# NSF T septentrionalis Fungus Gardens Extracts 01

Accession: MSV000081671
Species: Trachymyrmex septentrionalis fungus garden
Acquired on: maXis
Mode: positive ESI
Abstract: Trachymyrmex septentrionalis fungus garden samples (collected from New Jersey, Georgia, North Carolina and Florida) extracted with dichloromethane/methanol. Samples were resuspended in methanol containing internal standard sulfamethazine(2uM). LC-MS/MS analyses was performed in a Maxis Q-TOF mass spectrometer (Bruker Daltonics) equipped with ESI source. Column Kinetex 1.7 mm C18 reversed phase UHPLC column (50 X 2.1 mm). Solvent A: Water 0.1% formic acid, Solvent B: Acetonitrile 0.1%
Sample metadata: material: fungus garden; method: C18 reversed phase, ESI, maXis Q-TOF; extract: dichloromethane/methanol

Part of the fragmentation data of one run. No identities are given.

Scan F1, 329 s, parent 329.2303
188.0977 156
194.9096 71
232.2072 129
250.9355 59
329.2262 999

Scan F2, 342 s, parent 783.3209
216.1409 67
287.0561 68
310.1083 73
363.0694 72
379.1355 69
395.1362 147
427.1754 74
429.1581 65
545.2703 65
574.8650 77
589.2252 137
618.8063 67
621.2726 276
622.2711 147
661.2908 98
721.3163 122
781.3220 84
783.3158 999

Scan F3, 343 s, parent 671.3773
212.1170 104
271.1694 130
272.1729 104
291.1767 102
307.2018 194
309.1855 134
312.1953 102
324.2095 173
404.4775 101
409.1765 171
410.1772 149
431.2898 482
449.3084 999
475.2442 108
509.3420 102
636.3688 103
653.3737 301
671.3789 327

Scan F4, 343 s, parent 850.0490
331.1277 62
355.0879 45
364.2321 37
367.2773 32
369.2072 72
409.1775 128
421.2451 39
457.2137 46
466.2977 42
497.6655 36
509.0633 44
711.1285 38
724.2784 38
787.9853 37
808.0040 999
809.0027 165
811.3242 45
814.5859 35

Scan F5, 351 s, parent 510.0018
175.0340 599
175.0929 557
193.1116 575
217.1928 611
283.2383 696
298.9953 581
335.0302 490
406.0504 684
408.3479 611
411.0193 581
413.3602 618
432.2692 514
452.3349 533
463.3081 539
479.2474 769
492.3746 575
507.3051 575
508.3185 999

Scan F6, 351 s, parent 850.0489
235.1670 46
267.0730 60
325.0971 51
349.0108 51
360.9695 58
437.1938 546
438.1945 77
439.2112 45
585.9685 52
589.0453 63
657.3691 50
675.9857 57
676.9801 48
713.2892 53
731.3207 73
808.0009 999
809.0098 172
847.4763 71

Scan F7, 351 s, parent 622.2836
240.1777 116
243.1580 100
268.9951 100
322.1744 176
369.2010 159
382.1957 131
391.2030 124
442.2228 343
443.2491 106
455.3546 101
488.2175 103
502.2428 195
539.9983 104
541.0068 112
562.2620 695
563.2700 381
564.2673 106
622.2878 999

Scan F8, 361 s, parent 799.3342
211.0692 137
337.1030 239
338.1084 361
369.1917 142
379.1889 166
383.1211 163
394.2892 139
436.1589 134
521.1590 171
559.2137 131
585.0293 119
628.9535 128
641.2523 153
645.2342 137
658.6369 117
739.3176 999
797.3582 187
799.3430 900

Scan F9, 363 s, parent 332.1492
205.0961 61
212.2085 39
217.0693 77
235.0930 97
259.2042 69
267.0605 60
268.2641 848
269.2649 999
270.2745 106
271.2740 33
285.0065 60
285.0638 31
299.0889 50
313.1983 49
329.8180 66

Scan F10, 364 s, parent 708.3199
266.1901 122
337.1038 69
369.1344 47
381.1296 124
392.2232 50
397.2393 81
401.1158 54
409.0442 50
424.7115 70
459.0878 55
491.1724 51
588.2702 166
589.2842 48
638.0443 70
648.2966 688
649.3116 77
650.3095 65
708.3182 999

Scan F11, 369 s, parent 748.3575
185.1328 245
213.1486 194
249.0714 202
344.2358 192
381.2562 249
437.1974 228
448.2450 207
471.2080 275
472.2906 226
490.5804 192
516.1683 187
568.2892 217
628.3234 317
629.3132 294
687.1298 202
688.3260 737
708.0005 192
748.3554 999

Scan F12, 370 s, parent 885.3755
181.0498 113
191.1010 111
195.1171 99
333.1751 112
442.7612 101
527.0858 101
537.2963 111
542.2480 144
554.2613 103
564.3591 108
589.3671 103
647.2387 95
675.9698 99
752.3567 98
765.3322 160
825.3643 286
836.2062 115
885.3643 999

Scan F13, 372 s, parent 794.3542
273.2108 62
292.2017 178
293.2070 94
297.1862 46
316.0382 59
317.2122 50
337.1787 62
409.0746 53
479.2230 51
495.2801 44
554.2822 82
556.6431 59
674.3239 77
702.3590 55
734.3422 321
735.3463 208
736.3365 49
794.3547 999

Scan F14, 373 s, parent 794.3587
242.1135 75
292.1986 115
317.2106 88
352.2273 88
413.2726 94
456.1564 67
484.1937 74
508.3629 79
564.9807 71
585.2292 71
614.2817 74
615.3184 125
633.0452 70
674.3249 130
675.3215 89
734.3369 546
735.3467 409
794.3560 999

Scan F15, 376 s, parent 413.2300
188.9193 123
207.1327 95
244.9036 116
297.0063 120
306.1260 114
307.8096 92
311.0149 138
321.0109 122
331.1877 132
347.1249 132
351.1997 120
353.1935 105
355.2136 221
373.2255 108
374.2278 104
393.1978 86
397.2782 83
413.2266 999

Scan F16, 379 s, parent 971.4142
235.1506 134
237.1096 123
335.2614 112
386.1810 112
433.1368 155
469.2476 207
485.3337 114
523.7349 121
548.1390 119
655.2995 114
694.1490 222
717.3826 122
773.4149 148
825.3126 138
911.4048 201
912.3796 203
913.3754 134
971.4094 999

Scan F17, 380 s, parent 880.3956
239.0836 54
318.2217 45
321.2073 50
323.1014 47
338.2711 47
354.1189 54
377.2343 53
379.2466 63
509.3245 52
532.2991 46
587.2932 63
626.0416 57
682.9875 60
760.3566 49
820.3590 264
821.3754 205
822.3843 65
880.3892 999

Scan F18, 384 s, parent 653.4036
204.1509 162
205.1639 162
217.1494 157
239.2296 185
279.8349 161
335.1605 162
339.2641 154
353.1493 159
426.1541 197
427.1688 155
437.3547 283
455.3529 182
473.3574 999
474.3600 229
501.1981 180
525.6464 157
568.2328 171
651.3600 236

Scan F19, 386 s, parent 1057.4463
236.1588 197
287.1867 147
331.1523 141
352.2718 189
402.6700 187
425.1546 138
452.1042 197
454.1862 144
475.0136 146
545.4000 184
571.6370 139
578.0649 141
643.3416 162
669.3030 172
688.7941 146
729.4161 164
951.4183 144
1057.4368 999

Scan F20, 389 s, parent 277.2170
177.1250 78
178.1210 80
194.0787 55
195.0894 160
201.0474 73
220.1727 51
224.1277 999
235.1105 45
241.0875 53
249.1604 60
251.1503 54
252.0534 64

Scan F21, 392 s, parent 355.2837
182.1114 168
189.1722 199
200.1314 137
203.1741 371
255.0003 209
273.0971 162
285.1932 187
312.2487 207
312.2807 135
313.2057 158
317.1755 570
334.0624 127
335.1497 148
335.1917 999
336.1884 691
339.3633 181
353.2046 794
355.2798 135

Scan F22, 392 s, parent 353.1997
182.1201 138
183.1066 106
215.1354 120
236.9930 153
245.1568 111
245.2240 105
255.0844 121
271.2123 120
277.1053 115
290.2513 103
294.2351 120
308.0872 106
317.1749 679
335.1913 999
336.1879 385
337.1979 246
341.6602 108
353.1971 649

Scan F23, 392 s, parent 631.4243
207.1144 298
231.0969 246
249.1569 444
250.1627 254
333.1976 243
335.1914 865
337.1062 627
349.3114 267
353.1958 824
354.2023 999
361.1998 256
383.0560 233
430.4539 241
451.1538 288
451.2111 421
571.2496 437
611.2814 282
629.3907 416

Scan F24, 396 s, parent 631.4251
177.0904 47
280.2239 39
317.1779 459
318.1826 103
319.2220 52
335.1904 999
336.1929 230
337.1013 64
337.1922 52
337.2292 104
353.1519 51
353.1993 656
354.2027 171
355.2065 52
364.1783 38
371.2235 36
433.3129 42
446.7274 36

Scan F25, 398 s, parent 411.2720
169.0471 98
183.0567 166
183.0750 91
197.0740 93
211.0963 129
246.2279 108
247.0927 99
249.0645 88
263.0790 109
281.1357 999
282.1413 115
294.9648 100
296.1469 173
297.2589 104
320.1987 92
336.2939 99
393.2725 86
394.2139 91

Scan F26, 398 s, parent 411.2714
169.0498 99
197.0782 117
211.0923 196
226.1253 110
241.1397 104
255.1704 86
278.2523 116
281.1355 999
282.1396 136
298.0991 97
309.1622 183
316.1047 87
329.2052 101
351.1809 115
353.1961 114
370.3199 122
393.2550 179
409.2641 81

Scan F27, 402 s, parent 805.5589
179.1443 141
183.1700 139
194.1210 105
197.1305 110
207.1344 182
247.1333 999
317.2050 232
317.3841 103
333.1797 314
335.2191 342
349.1642 141
369.1815 145
393.1515 121
436.7612 128
495.2968 222
497.3445 190
535.1936 124
547.3384 113

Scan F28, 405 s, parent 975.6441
211.0630 149
229.0758 131
241.0677 236
247.0865 690
259.0857 441
333.1711 196
334.1925 107
351.1829 999
352.1869 264
353.1795 119
367.1673 93
369.1943 488
370.1988 196
395.1832 90
407.1743 121
517.2753 159
527.2620 125
649.3677 110

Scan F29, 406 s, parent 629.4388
206.0875 68
207.1008 170
259.1721 77
273.1437 71
277.1732 77
315.1546 79
317.2087 999
318.2082 137
333.1713 99
335.2376 123
336.2605 73
349.2251 69
351.1805 155
365.1348 219
365.1707 97
503.2129 80
578.3444 80
627.3993 209

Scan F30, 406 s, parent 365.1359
205.1137 78
227.0908 126
235.1703 55
236.1132 101
238.2504 119
243.0994 286
243.9751 48
248.0780 177
254.1404 81
268.2072 111
293.1745 119
322.0325 117
329.2028 150
335.1116 50
351.1784 71
353.2011 147
365.1363 999
